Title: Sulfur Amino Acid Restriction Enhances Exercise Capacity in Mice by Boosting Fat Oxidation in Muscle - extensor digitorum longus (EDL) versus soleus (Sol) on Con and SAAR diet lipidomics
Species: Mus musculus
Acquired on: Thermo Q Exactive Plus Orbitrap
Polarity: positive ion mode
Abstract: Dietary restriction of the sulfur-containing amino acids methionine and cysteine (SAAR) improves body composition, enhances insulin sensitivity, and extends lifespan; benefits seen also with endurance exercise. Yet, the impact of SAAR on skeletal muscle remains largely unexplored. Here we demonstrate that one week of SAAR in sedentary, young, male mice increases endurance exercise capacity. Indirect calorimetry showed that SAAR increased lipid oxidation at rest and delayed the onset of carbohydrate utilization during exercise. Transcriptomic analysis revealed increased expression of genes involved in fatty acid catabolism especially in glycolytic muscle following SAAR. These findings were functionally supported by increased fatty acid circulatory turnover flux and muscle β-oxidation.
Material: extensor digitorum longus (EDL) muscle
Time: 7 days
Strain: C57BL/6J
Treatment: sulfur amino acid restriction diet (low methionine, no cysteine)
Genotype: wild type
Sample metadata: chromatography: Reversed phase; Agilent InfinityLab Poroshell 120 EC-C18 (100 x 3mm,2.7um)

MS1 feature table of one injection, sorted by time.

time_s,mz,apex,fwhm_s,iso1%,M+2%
1163,462.306,2.4e5,86,-,-
1165,912.803,1.0e6,10,69,-
1165,942.812,9.9e5,11,59,-
1165,869.944,5.0e5,8,-,-
1165,683.526,4.4e5,17,-,-
1165,891.686,3.6e5,7,-,-
1165,866.783,2.6e5,8,-,-
1166,521.456,8.7e5,11,36,-
1166,853.728,5.9e5,11,75,-
1166,957.858,4.5e5,10,-,-
1166,385.329,2.5e5,14,-,-
1167,892.797,1.2e6,10,64,-
1167,932.771,5.0e5,17,86,-
1167,803.711,4.2e5,6,67,-
1169,862.786,1.4e6,10,58,-
1169,599.503,1.3e6,15,46,-
1169,886.768,5.7e5,4,-,-
1169,969.831,4.3e5,10,-,-
1169,934.805,4.1e5,7,-,-
1169,597.487,3.4e5,13,-,-
1169,895.904,2.8e5,8,-,-
1170,547.472,2.1e6,13,42,-
1170,901.724,1.4e6,10,67,-
1170,825.693,9.6e5,10,52,-
1170,523.472,6.5e5,15,-,-
1170,961.795,5.6e5,8,67,-
1170,821.491,5.5e5,11,65,-
1170,507.550,5.3e5,26,-,-
1170,524.576,5.3e5,11,50,-
1170,948.823,5.1e5,10,51,-
1170,897.628,5.1e5,6,57,-
1170,968.826,4.4e5,22,-,-
1170,975.839,3.6e5,21,-,-
1170,862.768,3.3e5,7,-,-
1170,578.587,2.9e5,7,-,-
1172,782.723,1.2e6,14,50,-
1172,994.787,5.1e5,11,81,-
1172,763.808,4.0e5,38,-,-
1172,819.998,2.7e5,8,-,-
1173,663.640,2.5e5,10,-,-
1174,851.708,1.9e6,8,60,16
1174,918.812,1.5e6,14,57,-
1174,908.771,1.1e6,20,-,-
1174,845.975,1.0e6,8,-,-
1174,974.839,7.3e5,17,-,-
1174,776.823,6.1e5,26,54,-
1174,925.726,3.7e5,13,64,-
1174,956.828,3.5e5,6,-,-
1176,888.801,1.9e6,11,55,-
1176,911.782,1.7e6,11,43,-
1176,847.540,9.3e5,11,49,-
1176,538.592,7.4e5,11,36,-
1176,990.847,7.2e5,11,71,-
1176,960.820,6.9e5,7,55,-
1176,934.787,6.8e5,20,-,-
1176,946.842,6.3e5,6,80,-
1176,521.566,6.1e5,13,36,-
1176,830.730,5.7e5,10,34,-
1177,970.785,2.2e6,10,82,-
1177,845.964,9.0e5,6,-,-
1177,735.642,6.3e5,8,42,-
1177,829.730,5.9e5,11,-,-
1177,782.573,2.8e5,13,-,-
1179,893.583,1.2e6,11,42,-
1179,871.939,5.4e5,6,-,-
1179,577.510,3.7e5,18,-,-
1179,959.025,3.0e5,8,-,-
1179,817.723,2.4e5,25,-,-
1179,697.644,2.4e5,14,-,-
1180,944.828,2.0e6,10,72,-
1180,873.592,1.1e6,11,63,-
1180,972.859,1.0e6,8,-,-
1180,909.774,9.1e5,17,-,-
1180,986.839,5.1e5,10,85,-
1180,689.716,3.3e5,29,-,-
1180,515.424,3.3e5,26,-,-
1181,914.818,2.2e6,8,66,-
1181,877.723,2.1e6,8,61,25
1181,937.796,1.7e6,11,60,-
1181,871.957,1.1e6,8,-,-
1181,788.752,5.2e5,40,-,-
1181,996.801,4.1e5,13,60,-
1181,487.393,3.4e5,21,-,-
1183,855.743,1.3e6,10,46,-
1183,672.592,6.2e5,10,-,-
1183,790.837,5.7e5,45,49,-
1183,743.677,3.1e5,18,-,-
1183,791.840,3.0e5,31,-,-
1184,970.842,9.8e5,18,67,-
1184,996.860,2.7e5,14,-,-
1185,601.519,2.2e6,17,42,8
1185,599.503,2.0e6,10,45,-
1185,852.803,1.3e6,8,58,23
1185,881.836,9.2e5,10,35,-
1185,897.920,6.6e5,6,-,-
1185,986.889,2.7e5,7,-,-
1187,903.740,1.8e6,10,61,23
1187,881.757,1.2e6,10,-,-
1187,941.836,1.1e6,10,-,-
1187,963.813,9.0e5,11,91,-
1187,517.403,2.7e5,18,-,-
1188,523.472,9.9e5,11,29,-
1188,864.802,8.4e5,11,-,-
1188,900.655,5.2e5,10,-,-
1188,823.511,4.5e5,7,59,-
1188,779.594,4.0e5,32,-,-
1188,590.427,2.4e5,14,-,-
1190,910.784,1.2e6,15,-,-
1190,865.805,7.8e5,8,-,-
1190,894.813,7.5e5,11,64,-
1190,897.934,6.7e5,7,-,-
1190,827.709,5.3e5,8,74,-
1190,822.007,4.2e5,6,43,-
1190,805.727,3.9e5,10,-,-
1190,936.823,3.4e5,8,-,-
1190,760.584,3.1e5,11,-,-
1190,688.634,3.0e5,7,-,-
1191,972.801,1.1e6,17,80,-
1191,535.581,3.9e5,24,-,-
1191,703.731,2.4e5,26,-,-
1192,804.853,6.3e5,29,-,-
1192,832.747,5.7e5,7,54,-
1192,702.649,4.3e5,14,-,-
1192,776.857,3.6e5,13,75,-
1192,928.744,2.8e5,11,-,-
1194,890.818,1.8e6,10,72,-
1194,992.864,1.4e6,8,52,-
1194,847.981,1.0e6,10,44,-
1194,721.762,2.8e5,22,-,-
1195,920.828,2.1e6,11,49,-
1195,551.504,1.6e6,15,31,-
1195,853.724,1.5e6,8,59,-
1195,778.590,7.9e5,68,-,-
1195,962.838,7.5e5,8,65,-
1195,890.799,5.7e5,10,-,-
1195,831.745,4.7e5,10,-,-
1195,552.608,4.1e5,29,47,-
1195,313.273,3.5e5,17,-,-
1195,448.290,2.6e5,20,-,-
1197,850.569,6.0e5,8,-,-
1197,666.600,3.1e5,40,-,-
1197,847.994,2.8e5,8,-,-
1197,526.431,2.6e5,11,-,-
1198,732.689,2.4e5,13,-,-
1199,939.813,1.8e6,11,79,-
1199,879.739,1.4e6,15,75,28
1199,873.956,1.4e6,11,-,-
1199,974.875,1.3e6,8,57,-
1199,916.813,6.8e5,10,27,-
1199,988.854,5.1e5,11,-,-
1199,579.526,3.9e5,13,-,-
1199,263.237,3.2e5,11,-,-
1201,875.612,1.4e6,10,61,-
1201,857.759,9.5e5,13,-,-
1201,873.973,7.9e5,8,-,-
1201,994.880,4.5e5,21,93,-
1201,762.559,2.7e5,21,-,-
1204,899.947,9.5e5,11,-,-
1204,962.891,2.9e5,10,-,-
1204,339.289,2.6e5,29,-,-
1205,763.672,9.3e5,10,52,-
1205,819.873,2.8e5,22,-,-
1205,576.374,2.4e5,10,-,-
1206,972.859,1.4e6,13,67,-
1206,965.829,1.3e6,10,56,23
1206,974.817,1.0e6,22,73,-
1206,883.776,9.2e5,8,-,-
1206,549.597,6.5e5,15,41,-
1206,902.672,6.3e5,10,40,-
1206,921.612,3.4e5,11,74,-
1206,921.729,2.8e5,7,-,-
1206,605.542,2.5e5,8,-,-
1208,566.624,1.1e6,10,34,-
1208,936.802,6.8e5,14,-,-
1208,748.790,4.2e5,40,-,-
1209,905.756,1.9e6,11,63,23
1209,735.780,2.8e5,11,-,-
1209,844.741,2.4e5,14,-,-
1211,866.817,7.1e5,10,-,-
1211,996.897,7.0e5,11,57,-
1211,884.775,5.8e5,11,-,-
1211,824.020,2.6e5,6,-,-
1212,790.872,5.4e5,22,-,-
1212,829.727,5.0e5,7,-,-
1212,896.829,3.6e5,7,82,-
1212,700.623,3.2e5,10,-,-
1213,938.818,5.5e5,15,-,-
1215,892.833,1.8e6,10,69,-
1215,922.844,1.5e6,10,75,20
1215,855.740,1.4e6,11,65,23
1215,851.584,7.6e5,10,62,-
1215,892.815,6.8e5,6,-,-
1215,850.000,6.8e5,11,56,-
1215,950.871,5.5e5,15,57,-
1215,964.852,5.2e5,10,67,-
1215,833.758,4.3e5,10,69,-
1215,801.764,3.1e5,25,-,-
1216,714.619,7.6e5,8,50,-
1216,520.348,2.9e5,14,-,-
1218,468.389,2.5e5,10,-,-
1219,984.876,8.8e5,6,-,-
1219,877.640,7.0e5,7,69,-
1219,976.888,5.1e5,14,84,-
1219,859.776,5.0e5,10,56,-
1219,897.731,2.4e5,10,-,-
1220,881.756,1.5e6,13,69,26
1220,948.859,1.5e6,11,76,-
1220,941.828,1.2e6,13,89,-
1220,875.974,9.9e5,8,-,-
1220,918.830,4.5e5,8,-,-
1220,990.869,3.9e5,10,78,-
1220,762.806,3.8e5,39,-,-
1222,742.671,1.6e6,10,62,30
1223,976.832,1.3e6,24,68,-
1223,901.946,4.4e5,7,-,-
1224,690.618,2.0e6,10,55,12
1224,967.844,9.3e5,11,53,-
1226,943.844,7.2e5,13,-,-
1226,575.504,4.7e5,11,45,-
1227,974.875,1.0e6,17,68,-
1227,880.777,4.6e5,11,52,-
1227,885.791,3.0e5,11,-,-
1227,806.759,2.7e5,8,-,-
1229,901.959,5.8e5,8,-,-
1230,907.772,2.0e6,15,70,24
1230,906.792,7.1e5,10,62,-
1230,958.844,5.6e5,8,-,-
1230,938.817,5.0e5,11,-,-
1230,601.519,5.0e5,15,41,-
1230,563.613,4.8e5,29,46,-
1230,809.778,3.9e5,7,-,-
1230,923.747,3.3e5,10,-,-
1231,998.912,6.1e5,14,41,-
1231,580.639,5.8e5,15,44,-
1231,808.775,4.4e5,10,-,-
1231,940.832,3.7e5,24,-,-
1231,949.647,3.1e5,11,55,-
1233,956.864,1.9e6,13,66,-
1233,882.792,9.9e5,11,73,-
1233,791.705,7.8e5,11,53,17
1233,763.810,2.5e5,43,-,-
1234,933.789,9.4e5,11,82,27
1234,832.776,5.0e5,11,56,-
1236,908.806,1.8e6,11,62,-
1236,964.833,3.6e5,11,85,-
1236,671.574,3.3e5,7,-,-
1237,834.792,9.3e5,13,60,-
1237,858.791,5.8e5,11,57,-
1237,895.775,3.2e5,8,-,-
1238,594.655,1.8e6,11,41,9
1238,577.629,9.2e5,14,46,-
1238,884.804,4.4e5,13,62,-
1238,934.822,3.7e5,13,73,-
1238,921.790,3.1e5,10,-,-
1240,922.880,1.6e6,10,68,23
1240,908.857,8.8e5,18,67,-
1240,857.757,6.8e5,10,60,-
1240,551.504,4.4e5,14,46,-
1241,860.808,1.1e6,10,60,14
1241,579.535,9.5e5,11,34,-
1241,910.818,5.3e5,18,-,-
1241,692.635,2.7e5,7,-,-
1244,883.773,1.8e6,11,57,18
1244,942.849,1.0e6,14,76,-
1244,577.519,5.4e5,13,48,-
1244,950.875,2.9e5,10,75,-
1247,605.551,8.0e5,13,42,-
1247,976.890,3.3e5,13,69,-
1248,909.788,1.8e6,13,66,22
1248,978.849,1.2e6,11,75,-
1250,960.860,2.9e5,10,67,-
1257,758.570,2.1e6,6,40,-
1257,782.571,1.9e6,6,51,-
1257,760.587,1.6e6,6,-,-
1257,834.602,1.1e6,6,-,-
